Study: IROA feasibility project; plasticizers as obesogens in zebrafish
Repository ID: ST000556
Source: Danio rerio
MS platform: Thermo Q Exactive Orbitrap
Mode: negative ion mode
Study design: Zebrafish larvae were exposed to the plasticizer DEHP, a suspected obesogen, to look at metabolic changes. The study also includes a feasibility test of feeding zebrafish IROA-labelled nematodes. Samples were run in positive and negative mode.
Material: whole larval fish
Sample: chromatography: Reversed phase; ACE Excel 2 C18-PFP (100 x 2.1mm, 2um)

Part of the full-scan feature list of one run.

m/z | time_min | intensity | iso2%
326.865 | 0.59 | 3.0e4 | -
136.984 | 0.59 | 2.8e4 | -
316.931 | 0.59 | 2.7e4 | -
344.872 | 0.59 | 2.7e4 | -
274.879 | 0.59 | 2.5e4 | -
294.901 | 0.59 | 2.4e4 | -
424.866 | 0.59 | 2.4e4 | -
276.954 | 0.59 | 2.3e4 | -
220.924 | 0.59 | 2.3e4 | -
320.907 | 0.59 | 2.3e4 | -
348.875 | 0.59 | 2.1e4 | -
548.853 | 0.60 | 1.4e5 | 17
390.878 | 0.60 | 1.1e5 | -
546.839 | 0.60 | 1.1e5 | -
280.904 | 0.60 | 9.5e4 | -
284.905 | 0.60 | 8.6e4 | -
227.915 | 0.60 | 8.3e4 | -
308.905 | 0.60 | 7.6e4 | -
271.944 | 0.60 | 7.5e4 | -
238.965 | 0.60 | 6.8e4 | -
328.895 | 0.60 | 6.4e4 | -
398.885 | 0.60 | 6.2e4 | -
426.879 | 0.60 | 4.5e4 | -
285.912 | 0.60 | 4.2e4 | -
430.840 | 0.60 | 4.1e4 | -
422.888 | 0.60 | 4.1e4 | -
382.879 | 0.60 | 3.7e4 | -
102.989 | 0.60 | 3.5e4 | -
544.821 | 0.60 | 3.4e4 | -
199.969 | 0.60 | 2.6e4 | -
292.870 | 0.60 | 2.5e4 | -
652.805 | 0.60 | 2.3e4 | -
493.848 | 0.60 | 2.1e4 | -
384.923 | 0.60 | 2.1e4 | -
182.945 | 0.60 | 2.1e4 | -
250.918 | 0.60 | 2.1e4 | -
191.946 | 0.60 | 1.9e4 | -
374.901 | 0.60 | 1.2e5 | -
138.870 | 0.60 | 1.1e5 | -
154.933 | 0.60 | 8.3e4 | -
92.007 | 0.60 | 6.9e4 | -
381.882 | 0.60 | 6.4e4 | -
282.935 | 0.60 | 6.4e4 | -
198.923 | 0.60 | 5.4e4 | -
438.865 | 0.60 | 5.1e4 | -
484.866 | 0.60 | 4.8e4 | -
292.895 | 0.60 | 3.8e4 | -
198.904 | 0.60 | 3.7e4 | -
376.893 | 0.60 | 3.6e4 | -
562.813 | 0.60 | 3.5e4 | -
482.855 | 0.60 | 3.4e4 | -
358.879 | 0.60 | 3.3e4 | -
408.866 | 0.60 | 3.3e4 | -
528.844 | 0.60 | 3.1e4 | -
490.850 | 0.60 | 3.0e4 | -
351.898 | 0.60 | 2.8e4 | -
309.921 | 0.60 | 2.7e4 | -
328.752 | 0.60 | 2.4e4 | -
334.787 | 0.60 | 2.2e4 | -
393.866 | 0.60 | 2.2e4 | -
324.757 | 0.60 | 2.2e4 | -
299.874 | 0.60 | 2.2e4 | -
468.889 | 0.60 | 2.1e4 | -
190.891 | 0.60 | 2.1e4 | -
445.855 | 0.60 | 2.1e4 | -
86.975 | 0.60 | 2.0e4 | -
350.889 | 0.60 | 4.0e4 | -
88.902 | 0.60 | 4.0e4 | -
305.941 | 0.60 | 4.0e4 | -
155.979 | 0.60 | 3.7e4 | -
296.882 | 0.60 | 3.4e4 | -
217.962 | 0.60 | 3.3e4 | -
154.914 | 0.60 | 2.8e4 | -
264.942 | 0.60 | 2.8e4 | -
498.833 | 0.60 | 2.5e4 | -
392.869 | 0.60 | 2.3e4 | -
236.930 | 0.60 | 2.0e4 | -
144.945 | 0.61 | 6.0e4 | -
308.931 | 0.61 | 4.4e4 | -
325.898 | 0.61 | 3.5e4 | -
276.891 | 0.61 | 3.2e4 | -
173.944 | 0.61 | 2.9e4 | -
384.882 | 0.61 | 2.7e4 | -
148.931 | 0.61 | 2.5e4 | -
396.881 | 0.61 | 2.5e4 | -
429.877 | 0.61 | 2.1e4 | -
460.871 | 0.61 | 2.0e4 | -
208.917 | 0.61 | 6.7e4 | -
140.868 | 0.61 | 4.4e4 | -
118.966 | 0.61 | 4.2e4 | -
320.884 | 0.61 | 3.4e4 | -
368.871 | 0.61 | 3.1e4 | -
112.940 | 0.61 | 2.5e4 | -
252.907 | 0.61 | 2.3e4 | -
166.925 | 0.61 | 1.2e5 | -
88.899 | 0.61 | 9.0e4 | -
230.955 | 0.61 | 4.8e4 | -
162.839 | 0.61 | 3.7e4 | -
173.831 | 0.61 | 3.5e4 | -
160.842 | 0.61 | 3.5e4 | -
220.807 | 0.61 | 3.4e4 | -
266.928 | 0.61 | 2.4e4 | -
500.843 | 0.61 | 2.4e4 | -
217.934 | 0.61 | 2.4e4 | -
219.808 | 0.61 | 2.0e4 | -
217.810 | 0.61 | 1.9e4 | -
372.902 | 0.62 | 1.5e5 | -
222.935 | 0.62 | 8.8e4 | -
370.885 | 0.62 | 7.2e4 | -
136.863 | 0.62 | 5.6e4 | -
186.965 | 0.62 | 3.1e4 | -
204.980 | 0.62 | 2.9e4 | -
124.984 | 0.62 | 2.8e4 | -
100.988 | 0.62 | 2.6e4 | -
357.926 | 0.62 | 2.4e4 | -
215.811 | 0.62 | 2.2e4 | -
152.958 | 0.62 | 2.0e4 | -
284.918 | 0.62 | 1.3e5 | -
154.974 | 0.62 | 1.3e5 | -
328.907 | 0.62 | 7.7e4 | -
232.915 | 0.62 | 4.1e4 | -
275.056 | 0.62 | 4.0e4 | -
268.940 | 0.62 | 4.0e4 | -
230.899 | 0.62 | 2.9e4 | -
259.078 | 0.62 | 2.7e4 | -
238.912 | 0.62 | 2.5e4 | -
159.870 | 0.62 | 1.9e4 | -
440.889 | 0.63 | 1.3e5 | -
292.938 | 0.63 | 1.0e5 | -
145.098 | 0.63 | 8.1e4 | -
286.934 | 0.63 | 6.1e4 | -
352.906 | 0.63 | 4.9e4 | -
492.898 | 0.63 | 4.4e4 | -
642.855 | 0.63 | 3.4e4 | -
208.947 | 0.63 | 3.1e4 | -
300.902 | 0.63 | 3.1e4 | -
132.995 | 0.63 | 2.6e4 | -
238.892 | 0.63 | 2.1e4 | -
123.902 | 0.63 | 8.5e4 | -
360.925 | 0.63 | 7.8e4 | -
512.879 | 0.63 | 7.8e4 | -
444.889 | 0.63 | 7.6e4 | -
430.928 | 0.63 | 7.3e4 | -
236.916 | 0.63 | 5.9e4 | -
125.900 | 0.63 | 5.0e4 | -
336.941 | 0.63 | 4.0e4 | -
566.901 | 0.63 | 3.5e4 | -
97.004 | 0.63 | 2.9e4 | -
390.900 | 0.63 | 2.0e4 | -
213.085 | 0.63 | 1.4e5 | -
582.885 | 0.63 | 1.1e5 | -
222.947 | 0.63 | 9.4e4 | -
650.875 | 0.63 | 7.4e4 | -
374.911 | 0.63 | 6.2e4 | -
211.981 | 0.63 | 5.8e4 | -
100.985 | 0.63 | 5.5e4 | -
281.073 | 0.63 | 5.2e4 | -
498.915 | 0.63 | 4.9e4 | -
254.926 | 0.63 | 4.2e4 | -
447.907 | 0.63 | 3.5e4 | -
322.914 | 0.63 | 3.2e4 | -
114.936 | 0.64 | 1.4e5 | -
340.936 | 0.64 | 1.0e5 | -
202.970 | 0.64 | 1.0e5 | -
580.869 | 0.64 | 7.4e4 | -
244.929 | 0.64 | 6.1e4 | -
553.021 | 0.64 | 4.9e4 | -
760.851 | 0.64 | 4.4e4 | -
519.898 | 0.64 | 3.3e4 | -
335.928 | 0.64 | 3.0e4 | -
474.895 | 0.64 | 2.7e4 | -
121.986 | 0.64 | 2.4e4 | -
479.863 | 0.64 | 2.2e4 | -
267.968 | 0.64 | 2.1e4 | -
584.867 | 0.64 | 1.2e5 | -
446.875 | 0.64 | 1.1e5 | -
652.852 | 0.64 | 9.1e4 | -
155.991 | 0.64 | 7.9e4 | -
490.864 | 0.64 | 7.4e4 | -
417.048 | 0.64 | 7.0e4 | -
514.859 | 0.64 | 6.9e4 | -
116.934 | 0.64 | 6.7e4 | -
374.906 | 0.64 | 6.7e4 | -
720.844 | 0.64 | 6.4e4 | -
356.906 | 0.64 | 6.2e4 | -
558.880 | 0.64 | 6.0e4 | -
510.881 | 0.64 | 5.9e4 | -
578.869 | 0.64 | 5.9e4 | -
788.827 | 0.64 | 5.7e4 | -
485.036 | 0.64 | 5.3e4 | -
380.928 | 0.64 | 4.9e4 | -
621.008 | 0.64 | 4.7e4 | -
362.920 | 0.64 | 3.3e4 | -
688.999 | 0.64 | 3.2e4 | -
113.981 | 0.64 | 2.9e4 | -
516.878 | 0.64 | 1.4e5 | -
722.860 | 0.64 | 1.3e5 | -
860.844 | 0.64 | 1.2e5 | -
790.845 | 0.64 | 1.0e5 | -
766.854 | 0.64 | 8.8e4 | -
858.836 | 0.64 | 7.6e4 | -
349.061 | 0.64 | 7.5e4 | -
442.895 | 0.64 | 7.4e4 | -
782.834 | 0.64 | 5.5e4 | -
582.847 | 0.64 | 4.4e4 | -
926.813 | 0.64 | 4.0e4 | -
646.855 | 0.64 | 3.8e4 | -
856.820 | 0.64 | 3.5e4 | -
696.845 | 0.64 | 2.7e4 | -
326.904 | 0.64 | 2.4e4 | -
357.939 | 0.64 | 2.4e4 | -
195.986 | 0.64 | 2.2e4 | -
142.996 | 0.64 | 2.1e4 | -
670.841 | 0.65 | 1.3e5 | -
378.888 | 0.65 | 8.6e4 | -
806.822 | 0.65 | 8.5e4 | -
928.838 | 0.65 | 7.8e4 | -
834.846 | 0.65 | 7.4e4 | -
199.981 | 0.65 | 7.3e4 | -
732.860 | 0.65 | 5.5e4 | -
714.839 | 0.65 | 5.4e4 | -
292.951 | 0.65 | 5.3e4 | -
850.812 | 0.65 | 4.6e4 | -
690.882 | 0.65 | 4.1e4 | -
291.938 | 0.65 | 3.7e4 | -
748.829 | 0.65 | 3.2e4 | -
206.952 | 0.65 | 3.1e4 | -
512.846 | 0.65 | 3.0e4 | -
940.777 | 0.65 | 2.9e4 | -
716.805 | 0.65 | 2.1e4 | -
466.880 | 0.65 | 1.4e5 | -
534.868 | 0.65 | 1.3e5 | -
756.821 | 0.65 | 1.2e5 | -
688.831 | 0.65 | 1.0e5 | -
806.813 | 0.65 | 8.4e4 | -
184.970 | 0.65 | 8.0e4 | -
698.865 | 0.65 | 7.8e4 | -
774.844 | 0.65 | 7.8e4 | -
396.877 | 0.65 | 7.6e4 | -
736.808 | 0.65 | 7.0e4 | -
800.847 | 0.65 | 7.0e4 | -
140.980 | 0.65 | 6.2e4 | -
600.838 | 0.65 | 6.0e4 | -
758.873 | 0.65 | 6.0e4 | -
874.809 | 0.65 | 5.8e4 | -
668.827 | 0.65 | 5.5e4 | -
942.794 | 0.65 | 5.1e4 | -
804.806 | 0.65 | 5.1e4 | -
394.863 | 0.65 | 4.7e4 | -
394.891 | 0.65 | 4.5e4 | -
692.836 | 0.65 | 4.4e4 | -
868.842 | 0.65 | 4.2e4 | -
328.891 | 0.65 | 4.0e4 | -
765.848 | 0.65 | 3.8e4 | -
445.869 | 0.65 | 3.7e4 | -
872.788 | 0.65 | 3.6e4 | -
706.853 | 0.65 | 3.6e4 | -
890.780 | 0.65 | 2.9e4 | -
506.839 | 0.65 | 2.8e4 | -
666.846 | 0.65 | 2.8e4 | -
596.841 | 0.65 | 2.8e4 | -
697.858 | 0.65 | 2.7e4 | -
624.826 | 0.65 | 2.4e4 | -
274.939 | 0.65 | 2.1e4 | -
620.845 | 0.65 | 1.4e5 | 25
876.826 | 0.65 | 1.2e5 | -
196.947 | 0.65 | 1.1e5 | -
944.813 | 0.65 | 7.8e4 | -
416.883 | 0.65 | 7.2e4 | -
418.883 | 0.65 | 5.2e4 | -
266.933 | 0.65 | 5.2e4 | -
892.800 | 0.65 | 5.0e4 | -
426.925 | 0.65 | 4.6e4 | -
462.849 | 0.65 | 3.9e4 | -
129.976 | 0.65 | 3.9e4 | -
167.991 | 0.65 | 3.6e4 | -
368.961 | 0.65 | 2.7e4 | -
598.820 | 0.65 | 2.6e4 | -
665.851 | 0.65 | 2.3e4 | -
602.857 | 0.66 | 1.2e5 | -
484.872 | 0.66 | 1.2e5 | -
738.834 | 0.66 | 9.5e4 | -
824.811 | 0.66 | 8.9e4 | -
464.865 | 0.66 | 7.6e4 | -
348.894 | 0.66 | 7.0e4 | -
532.854 | 0.66 | 6.1e4 | -
842.831 | 0.66 | 5.2e4 | -
232.986 | 0.66 | 4.9e4 | -
618.824 | 0.66 | 4.7e4 | -
530.836 | 0.66 | 3.7e4 | -
686.818 | 0.66 | 3.6e4 | -
822.793 | 0.66 | 3.4e4 | -
814.782 | 0.66 | 2.9e4 | -
482.856 | 0.66 | 2.7e4 | -
359.926 | 0.66 | 2.6e4 | -
550.838 | 0.66 | 2.6e4 | -
97.011 | 0.66 | 2.4e4 | -
278.892 | 0.66 | 2.3e4 | -
440.893 | 0.66 | 1.4e5 | -
398.894 | 0.66 | 1.0e5 | -
157.979 | 0.66 | 1.0e5 | -
350.899 | 0.66 | 7.1e4 | -
338.878 | 0.66 | 5.7e4 | -
730.823 | 0.66 | 4.4e4 | -
300.973 | 0.66 | 3.6e4 | -
250.942 | 0.66 | 3.0e4 | -
265.937 | 0.66 | 2.8e4 | -
746.802 | 0.66 | 2.7e4 | -
486.867 | 0.66 | 2.6e4 | -
312.019 | 0.66 | 2.5e4 | -
568.835 | 0.66 | 2.4e4 | -
690.830 | 0.66 | 2.2e4 | -
680.822 | 0.66 | 2.2e4 | -
218.937 | 0.66 | 1.9e4 | -
664.849 | 0.66 | 1.4e5 | -
322.904 | 0.66 | 1.3e5 | -
462.879 | 0.66 | 7.0e4 | -
406.866 | 0.66 | 4.4e4 | -
662.839 | 0.66 | 4.4e4 | -
358.946 | 0.66 | 4.0e4 | -
426.010 | 0.66 | 3.9e4 | -
678.816 | 0.66 | 3.4e4 | -
380.006 | 0.66 | 3.0e4 | -
493.999 | 0.66 | 2.7e4 | -
244.031 | 0.66 | 2.4e4 | -
328.916 | 0.67 | 9.0e4 | -
172.970 | 0.67 | 7.3e4 | -
270.890 | 0.67 | 7.1e4 | -
526.867 | 0.67 | 6.8e4 | -
374.895 | 0.67 | 6.1e4 | -
298.906 | 0.67 | 5.7e4 | -
320.914 | 0.67 | 5.2e4 | -
358.025 | 0.67 | 4.8e4 | -
610.826 | 0.67 | 3.8e4 | -
334.027 | 0.67 | 2.1e4 | -
202.903 | 0.67 | 1.9e4 | -
126.944 | 0.67 | 1.4e5 | -
290.036 | 0.67 | 8.0e4 | -
138.965 | 0.67 | 5.9e4 | -
342.896 | 0.67 | 4.5e4 | -
166.943 | 0.67 | 3.0e4 | -
320.889 | 0.67 | 2.9e4 | -
142.012 | 0.67 | 2.6e4 | -
470.925 | 0.67 | 2.6e4 | -
305.982 | 0.67 | 2.1e4 | -
123.902 | 0.67 | 2.0e4 | -
137.981 | 0.67 | 1.9e4 | -
298.918 | 0.67 | 9.5e4 | -
307.997 | 0.67 | 8.9e4 | -
240.010 | 0.67 | 8.8e4 | -
266.039 | 0.67 | 6.7e4 | -
309.079 | 0.67 | 6.5e4 | -
270.902 | 0.67 | 5.3e4 | -
375.983 | 0.67 | 5.1e4 | -
300.931 | 0.67 | 4.9e4 | -
377.066 | 0.67 | 4.3e4 | -
184.088 | 0.67 | 3.9e4 | -
454.878 | 0.67 | 3.8e4 | -
176.044 | 0.67 | 2.6e4 | -
252.902 | 0.67 | 2.5e4 | -
300.913 | 0.67 | 2.5e4 | -
392.879 | 0.67 | 2.2e4 | -
188.925 | 0.67 | 2.1e4 | -
276.935 | 0.68 | 1.2e5 | -
432.899 | 0.68 | 1.1e5 | -
216.012 | 0.68 | 1.0e5 | -
290.137 | 0.68 | 9.4e4 | -
170.944 | 0.68 | 7.7e4 | -
199.033 | 0.68 | 7.3e4 | -
238.902 | 0.68 | 7.3e4 | -
236.916 | 0.68 | 7.1e4 | -
180.931 | 0.68 | 4.9e4 | -
214.934 | 0.68 | 4.4e4 | -
285.080 | 0.68 | 4.1e4 | -
352.903 | 0.68 | 3.9e4 | -
148.955 | 0.68 | 3.8e4 | -
260.872 | 0.68 | 3.8e4 | -
327.009 | 0.68 | 3.7e4 | -
278.929 | 0.68 | 3.3e4 | -
74.024 | 0.68 | 3.2e4 | -
238.912 | 0.68 | 3.0e4 | -
144.029 | 0.68 | 2.9e4 | -
244.888 | 0.68 | 2.8e4 | -
127.998 | 0.68 | 2.2e4 | -
218.963 | 0.68 | 1.4e5 | -
232.925 | 0.68 | 1.1e5 | -
244.898 | 0.68 | 9.0e4 | -
223.994 | 0.68 | 8.4e4 | -
284.917 | 0.68 | 7.6e4 | -
163.991 | 0.68 | 7.4e4 | -
212.020 | 0.68 | 6.4e4 | -
114.019 | 0.68 | 6.3e4 | -
173.957 | 0.68 | 3.8e4 | -
226.928 | 0.68 | 3.6e4 | -
274.021 | 0.68 | 3.6e4 | -
102.019 | 0.68 | 2.9e4 | -
191.995 | 0.68 | 2.8e4 | -
508.810 | 0.68 | 2.7e4 | -
251.005 | 0.68 | 2.5e4 | -
98.964 | 0.68 | 2.4e4 | -
